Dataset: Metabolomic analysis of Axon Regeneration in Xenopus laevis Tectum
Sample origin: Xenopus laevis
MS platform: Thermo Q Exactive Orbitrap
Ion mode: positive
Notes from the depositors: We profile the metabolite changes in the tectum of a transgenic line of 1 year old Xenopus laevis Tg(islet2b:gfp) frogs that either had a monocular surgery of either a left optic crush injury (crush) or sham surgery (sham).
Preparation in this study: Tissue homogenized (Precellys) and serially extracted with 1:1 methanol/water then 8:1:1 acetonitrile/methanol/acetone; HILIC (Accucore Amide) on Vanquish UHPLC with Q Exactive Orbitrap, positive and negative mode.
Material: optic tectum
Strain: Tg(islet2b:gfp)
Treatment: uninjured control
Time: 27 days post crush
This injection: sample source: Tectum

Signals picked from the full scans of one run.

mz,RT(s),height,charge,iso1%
128.1433,7,2.5e5,-,-
588.2769,7,2.4e5,-,-
193.1810,7,2.4e5,-,-
150.1275,7,2.4e5,-,-
294.2786,7,2.4e5,-,-
116.1435,7,2.4e5,-,-
258.2785,7,2.3e5,-,-
659.3515,7,2.3e5,-,-
752.5137,7,2.3e5,-,-
90.9770,7,2.2e5,-,-
786.4745,7,2.2e5,-,-
71.0821,7,2.2e5,-,-
400.3049,7,2.2e5,-,-
495.0892,7,2.1e5,-,-
188.1642,7,2.1e5,-,-
155.1540,7,2.1e5,-,-
405.2603,7,2.1e5,-,-
173.0781,7,2.1e5,-,-
120.0808,7,2.0e5,-,-
108.0810,7,2.0e5,-,-
434.2657,7,2.0e5,-,-
296.2426,7,2.0e5,-,-
703.3782,7,2.0e5,-,-
310.2732,7,2.0e5,-,-
117.1023,7,1.9e5,-,-
140.0680,7,1.9e5,-,-
462.2968,7,1.9e5,-,-
169.1697,7,1.9e5,-,-
285.2897,7,1.8e5,-,-
405.0525,7,1.8e5,-,-
356.3153,7,1.8e5,-,-
807.4038,7,1.8e5,-,-
95.0607,10,1.6e6,-,-
102.1279,10,1.4e6,1,5
87.0921,10,1.3e6,-,-
69.0453,10,1.2e6,-,-
103.0949,10,9.2e5,-,-
106.0458,10,8.6e5,-,-
597.3384,10,8.5e5,-,-
587.2732,10,8.4e5,-,-
81.0452,10,7.5e5,-,-
81.9883,10,5.0e5,-,-
123.0790,10,4.9e5,-,-
537.3385,10,4.1e5,-,-
100.1123,10,4.1e5,-,-
621.4384,10,3.8e5,1,17
102.0552,10,3.6e5,-,-
742.4484,10,3.2e5,1,55
101.1076,10,3.1e5,-,-
581.3644,10,3.1e5,1,35
632.3028,10,2.8e5,-,-
615.3254,10,2.8e5,-,-
625.3906,10,2.8e5,-,-
115.1230,10,2.6e5,-,-
499.2210,10,2.6e5,-,-
94.0654,10,2.6e5,-,-
656.3922,10,2.4e5,-,-
545.2440,10,2.4e5,-,-
677.3213,10,2.4e5,-,-
686.3939,10,2.1e5,-,-
550.3483,10,1.9e5,-,-
97.0763,10,1.8e5,-,-
494.3152,10,1.8e5,-,-
529.2700,10,1.8e5,-,-
233.2005,19,1.7e6,1,13
273.1663,19,1.6e6,1,13
346.3092,19,1.6e6,1,26
139.1226,19,1.6e6,1,7
324.1500,19,1.5e6,1,21
95.0606,19,1.5e6,-,-
344.2267,19,1.5e6,1,15
576.4088,19,1.5e6,1,26
217.1040,19,1.5e6,1,8
532.3827,19,1.5e6,1,30
203.1749,19,1.5e6,1,12
566.3436,19,1.4e6,1,29
261.1300,19,1.4e6,1,11
126.1276,19,1.3e6,1,12
388.2527,19,1.3e6,1,19
118.1226,19,1.3e6,-,-
300.2007,19,1.2e6,1,16
69.0453,19,1.2e6,-,-
132.1017,19,1.2e6,-,-
620.4349,19,1.2e6,1,29
125.1071,19,1.2e6,-,-
610.3697,19,1.2e6,1,43
365.1561,19,1.1e6,1,14
349.1821,19,1.1e6,1,16
488.3566,19,1.1e6,1,31
296.2938,19,1.1e6,1,19
631.2990,19,1.1e6,1,25
522.3177,19,1.0e6,1,26
553.3120,19,1.0e6,1,31
587.2729,19,1.0e6,1,29
116.1070,19,9.9e5,-,-
312.2886,19,9.7e5,1,13
493.3119,19,9.5e5,1,23
641.3641,19,9.3e5,1,39
654.3958,19,9.2e5,1,39
432.2789,19,9.1e5,1,19
326.3770,19,8.8e5,1,24
318.2781,19,8.7e5,-,-
342.3356,19,8.5e5,1,24
321.1299,19,8.4e5,1,18
337.1452,19,8.3e5,1,18
698.4219,19,8.1e5,1,29
144.9818,19,8.1e5,-,-
409.1820,19,8.1e5,-,-
228.2679,19,7.9e5,1,17
81.0452,19,7.6e5,-,-
393.2081,19,7.4e5,1,17
111.0917,19,7.3e5,-,-
509.2861,19,7.2e5,1,20
118.0862,19,7.2e5,-,-
453.2081,19,7.2e5,1,25
543.2469,19,6.9e5,1,30
664.4609,19,6.8e5,1,35
277.1131,19,6.8e5,1,25
527.2729,19,6.8e5,1,30
270.2783,19,6.6e5,1,26
444.3305,19,6.5e5,1,28
476.3050,19,6.3e5,1,23
348.3249,19,6.3e5,1,35
155.1441,19,6.0e5,-,-
368.4239,19,5.9e5,1,22
153.1382,19,5.8e5,-,-
123.0790,19,5.8e5,-,-
685.3902,19,5.6e5,1,43
537.3381,19,5.6e5,1,33
308.2421,19,5.5e5,1,14
366.2910,19,5.5e5,1,19
314.3042,19,5.3e5,1,23
708.4870,19,5.2e5,1,45
330.3144,19,5.1e5,1,23
478.2914,19,5.1e5,1,22
130.1588,19,5.0e5,-,-
483.2469,19,5.0e5,1,22
242.2835,19,4.9e5,-,-
100.1123,19,4.7e5,-,-
742.4479,19,4.7e5,1,37
520.3311,19,4.6e5,1,22
119.1178,19,4.5e5,-,-
277.1041,19,4.5e5,-,-
328.2318,19,4.5e5,1,23
437.2344,19,4.4e5,1,24
302.2833,19,4.3e5,1,24
196.2054,19,4.3e5,1,23
571.2991,19,4.3e5,1,34
763.3776,19,4.0e5,1,33
146.9800,19,3.9e5,-,-
581.3641,19,3.9e5,1,38
472.3616,19,3.9e5,1,26
280.2990,19,3.8e5,-,-
371.0911,19,3.7e5,-,-
208.1173,19,3.6e5,-,-
340.3199,19,3.6e5,-,-
270.3146,19,3.5e5,-,-
338.2597,19,3.5e5,1,27
193.1808,19,3.4e5,-,-
786.4742,19,3.4e5,1,40
81.9883,19,3.4e5,-,-
372.2579,19,3.4e5,-,-
465.2599,19,3.3e5,-,-
141.1383,19,3.3e5,-,-
254.2834,19,3.3e5,-,-
158.1535,19,3.2e5,-,-
312.3614,19,3.1e5,-,-
228.2315,19,3.1e5,-,-
615.3252,19,3.1e5,1,44
186.1847,19,3.1e5,-,-
233.0779,19,3.0e5,-,-
172.1691,19,3.0e5,-,-
481.2605,19,3.0e5,-,-
313.3201,19,3.0e5,-,-
240.1798,19,2.9e5,-,-
182.1898,19,2.9e5,-,-
91.0544,19,2.9e5,-,-
506.3230,19,2.9e5,1,34
200.2003,19,2.8e5,-,-
129.1384,19,2.8e5,-,-
160.1328,19,2.8e5,-,-
71.0820,19,2.7e5,-,-
101.1076,19,2.7e5,-,-
272.2938,19,2.6e5,-,-
202.1796,19,2.6e5,-,-
121.9743,19,2.6e5,-,-
127.1228,19,2.5e5,-,-
212.1486,19,2.5e5,-,-
242.2471,19,2.5e5,-,-
144.1379,19,2.5e5,-,-
108.0808,19,2.4e5,-,-
215.1247,19,2.4e5,-,-
214.2159,19,2.4e5,-,-
150.1274,19,2.4e5,-,-
729.4164,19,2.4e5,-,-
387.0858,19,2.4e5,-,-
258.2783,19,2.3e5,-,-
368.3510,19,2.3e5,-,-
516.3879,19,2.3e5,1,31
255.1558,19,2.3e5,-,-
